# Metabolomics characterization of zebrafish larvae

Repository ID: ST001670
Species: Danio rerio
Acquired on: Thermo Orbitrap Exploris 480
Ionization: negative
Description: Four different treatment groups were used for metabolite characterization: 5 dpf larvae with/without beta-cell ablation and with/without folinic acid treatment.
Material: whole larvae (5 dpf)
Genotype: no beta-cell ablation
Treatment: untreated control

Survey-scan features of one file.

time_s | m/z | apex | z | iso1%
570 | 146.035 | 7.1e4 | - | -
570 | 642.981 | 7.0e4 | - | -
570 | 783.026 | 7.0e4 | - | -
570 | 495.006 | 6.6e4 | - | -
570 | 298.932 | 6.6e4 | - | -
570 | 268.942 | 6.2e4 | - | -
570 | 738.999 | 6.2e4 | - | -
570 | 560.978 | 6.1e4 | - | -
570 | 740.959 | 6.1e4 | - | -
570 | 211.009 | 5.7e4 | - | -
570 | 687.007 | 5.6e4 | - | -
571 | 106.986 | 4.1e5 | - | -
571 | 119.035 | 3.6e5 | - | -
571 | 143.021 | 3.4e5 | - | -
571 | 141.009 | 3.2e5 | - | -
571 | 75.009 | 2.6e5 | - | -
571 | 141.024 | 2.2e5 | - | -
571 | 141.011 | 2.0e5 | - | -
571 | 98.025 | 1.8e5 | - | -
571 | 141.026 | 1.2e5 | - | -
571 | 141.029 | 5.8e4 | - | -
571 | 96.009 | 5.7e4 | - | -
572 | 166.994 | 7.3e4 | - | -
572 | 99.006 | 3.7e5 | - | -
573 | 113.981 | 2.3e5 | - | -
573 | 331.000 | 1.1e5 | - | -
573 | 262.976 | 8.4e4 | - | -
576 | 221.031 | 1.2e5 | - | -
576 | 119.017 | 9.4e4 | - | -
577 | 99.006 | 2.9e5 | - | -
577 | 106.041 | 8.6e4 | - | -
577 | 165.023 | 6.1e4 | - | -
578 | 171.027 | 2.7e5 | 1 | 5
578 | 178.973 | 2.2e5 | - | -
578 | 141.025 | 8.3e4 | - | -
578 | 84.991 | 6.8e4 | - | -
579 | 134.047 | 1.6e5 | - | -
579 | 89.024 | 9.3e4 | - | -
579 | 96.970 | 4.4e5 | - | -
580 | 112.986 | 4.1e5 | - | -
580 | 98.025 | 1.1e5 | - | -
581 | 202.090 | 5.7e4 | - | -
582 | 85.004 | 6.3e5 | - | -
582 | 93.009 | 2.1e5 | - | -
582 | 104.043 | 9.6e4 | - | -
585 | 98.025 | 9.5e4 | - | -
586 | 119.035 | 3.1e5 | - | -
586 | 88.004 | 1.2e5 | - | -
586 | 194.947 | 6.5e4 | - | -
587 | 156.998 | 5.9e4 | - | -
588 | 89.024 | 1.1e5 | - | -
589 | 85.004 | 3.7e5 | - | -
591 | 96.970 | 5.2e5 | - | -
591 | 116.929 | 1.7e5 | - | -
591 | 78.959 | 5.8e4 | - | -
596 | 85.004 | 5.3e5 | - | -
596 | 120.032 | 2.1e5 | - | -
596 | 75.009 | 1.6e5 | - | -
596 | 98.025 | 1.6e5 | - | -
596 | 88.004 | 1.4e5 | - | -
596 | 84.009 | 5.8e4 | - | -
598 | 116.929 | 1.9e5 | - | -
601 | 96.970 | 4.7e5 | - | -
601 | 119.035 | 2.4e5 | 1 | 9
601 | 75.009 | 1.1e5 | - | -
604 | 120.032 | 1.6e5 | 1 | 5
604 | 93.009 | 1.4e5 | - | -
606 | 116.929 | 2.2e5 | - | -
610 | 119.035 | 2.8e5 | - | -
611 | 120.032 | 2.2e5 | - | -
612 | 116.929 | 2.8e5 | - | -
612 | 124.002 | 2.4e5 | - | -
612 | 112.986 | 2.0e5 | - | -
612 | 94.981 | 1.2e5 | - | -
616 | 75.009 | 1.2e5 | - | -
618 | 112.986 | 2.1e5 | - | -
621 | 96.970 | 6.0e5 | - | -
621 | 116.929 | 3.4e5 | - | -
621 | 119.035 | 3.3e5 | - | -
621 | 120.032 | 1.7e5 | 1 | 6
621 | 75.009 | 1.2e5 | - | -
621 | 98.025 | 1.0e5 | - | -
625 | 83.025 | 1.8e5 | - | -
626 | 112.986 | 1.9e5 | - | -
628 | 120.032 | 1.7e5 | - | -
629 | 106.041 | 6.2e4 | - | -
631 | 119.035 | 2.8e5 | - | -
631 | 120.032 | 1.8e5 | - | -
631 | 88.004 | 1.3e5 | - | -
635 | 119.035 | 3.4e5 | - | -
637 | 85.004 | 5.5e5 | - | -
637 | 227.101 | 1.2e5 | - | -
637 | 270.003 | 1.2e5 | - | -
637 | 241.083 | 5.7e4 | - | -
638 | 94.981 | 2.7e5 | - | -
638 | 152.109 | 2.3e5 | - | -
638 | 120.032 | 2.1e5 | - | -
638 | 235.116 | 1.2e5 | - | -
638 | 78.959 | 7.4e4 | - | -
638 | 252.988 | 6.9e4 | - | -
